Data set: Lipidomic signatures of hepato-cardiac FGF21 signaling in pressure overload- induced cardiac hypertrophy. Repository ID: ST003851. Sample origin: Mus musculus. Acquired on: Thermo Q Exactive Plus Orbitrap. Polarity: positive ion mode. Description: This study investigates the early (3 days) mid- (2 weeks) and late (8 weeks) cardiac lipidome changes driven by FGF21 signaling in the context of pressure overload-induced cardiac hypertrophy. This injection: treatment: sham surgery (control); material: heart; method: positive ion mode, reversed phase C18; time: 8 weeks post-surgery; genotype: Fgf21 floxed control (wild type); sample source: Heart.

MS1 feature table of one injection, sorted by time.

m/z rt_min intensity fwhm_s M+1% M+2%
300.2070 8.51 4.9e5 33 - -
291.2068 8.51 4.3e5 17 - -
293.1859 8.51 4.3e5 12 - -
225.1235 8.51 4.3e5 56 - -
321.2537 8.51 4.2e5 48 - -
239.1584 8.51 4.1e5 15 - -
605.5513 8.54 1.0e6 13 - -
224.1869 8.54 4.4e5 15 - -
396.3323 8.54 4.4e5 17 - -
197.2015 8.56 4.9e5 17 - -
213.1235 8.56 4.8e5 13 - -
283.2380 8.56 4.0e5 17 - -
200.1839 8.59 5.1e5 43 - -
213.1680 8.59 5.1e5 56 - -
280.1656 8.59 4.3e5 36 - -
262.1551 8.59 4.1e5 15 - -
253.2273 8.69 5.2e5 49 - -
340.3939 8.69 5.0e5 17 - -
178.0865 8.69 4.7e5 22 - -
307.2129 8.69 4.3e5 12 - -
705.5202 8.69 4.3e5 10 - -
170.1653 8.72 5.8e5 53 - -
161.1156 8.72 5.3e5 57 - -
162.1124 8.72 5.1e5 23 - -
824.5586 8.72 4.6e5 8 - -
253.2104 8.72 4.4e5 32 - -
804.5699 8.79 9.7e5 8 - -
680.4811 8.79 8.2e5 8 - -
836.5969 8.79 7.4e5 30 - -
752.5608 8.82 6.5e5 7 - -
396.3321 8.82 4.4e5 15 - -
208.1527 8.85 5.1e5 55 - -
341.3050 8.88 6.9e5 7 - -
291.2543 8.88 5.4e5 51 - -
800.7251 8.88 5.0e5 7 - -
275.1866 8.91 4.9e5 26 - -
307.2128 8.91 4.5e5 12 - -
909.6708 8.98 9.1e5 10 - -
213.1235 8.98 4.9e5 15 - -
281.2222 8.98 4.5e5 21 - -
243.1857 9.01 4.8e5 11 - -
197.2015 9.01 4.7e5 23 - -
162.1125 9.04 5.4e5 13 - -
252.1820 9.04 5.4e5 12 - -
223.1555 9.04 4.1e5 17 - -
152.1436 9.07 5.7e5 49 - -
194.1372 9.07 5.4e5 51 - -
340.3938 9.07 4.6e5 25 - -
307.2016 9.07 4.5e5 19 - -
634.5414 9.11 9.1e5 7 - -
249.1792 9.11 5.1e5 84 - -
293.1972 9.11 4.6e5 74 - -
557.3992 9.11 4.2e5 9 - -
796.6234 9.13 5.6e5 11 - -
213.1680 9.13 4.9e5 7 - -
152.1265 9.13 4.4e5 15 - -
824.6177 9.16 6.6e5 21 - -
294.1812 9.16 5.7e5 53 - -
290.1863 9.16 5.3e5 90 - -
282.2176 9.16 4.7e5 23 - -
256.1909 9.16 4.3e5 15 - -
207.1130 9.20 5.1e5 86 - -
185.2014 9.23 5.6e5 61 - -
321.2537 9.23 5.0e5 51 - -
162.1115 9.23 4.8e5 46 - -
983.8767 9.29 8.0e5 43 - -
1098.9769 9.29 5.9e5 10 - -
800.7249 9.29 5.7e5 13 - -
183.1574 9.29 4.4e5 21 - -
283.2380 9.29 4.4e5 17 - -
816.7204 9.32 9.8e5 17 - -
253.2104 9.32 4.7e5 19 - -
782.5702 9.36 8.9e5 13 - -
285.3345 9.36 5.2e5 94 - -
218.1542 9.36 4.9e5 40 - -
238.2026 9.39 9.8e5 125 - -
667.6359 9.42 7.0e5 7 - -
800.6177 9.42 5.3e5 19 - -
275.1755 9.42 4.5e5 36 - -
770.6076 9.45 7.2e5 13 - -
921.6710 9.45 6.5e5 13 - -
261.2425 9.45 5.2e5 130 - -
317.2337 9.48 5.2e5 107 - -
331.2494 9.48 5.0e5 20 - -
307.2492 9.48 4.9e5 53 - -
293.1861 9.54 4.7e5 25 - -
242.2057 9.58 7.7e5 285 - -
269.1762 9.58 5.5e5 278 - -
319.2493 9.61 5.4e5 84 - -
863.6371 9.64 6.6e5 17 - -
850.6338 9.70 7.7e5 11 - -
224.1870 9.70 5.6e5 30 - -
262.1995 9.70 5.4e5 53 - -
253.2104 9.70 5.3e5 62 - -
262.1551 9.70 5.0e5 19 - -
283.2017 9.70 4.7e5 34 - -
782.5709 9.73 5.1e5 7 - -
202.1189 9.73 4.9e5 38 - -
162.1126 9.76 6.5e5 38 - -
208.1528 9.76 6.1e5 23 - -
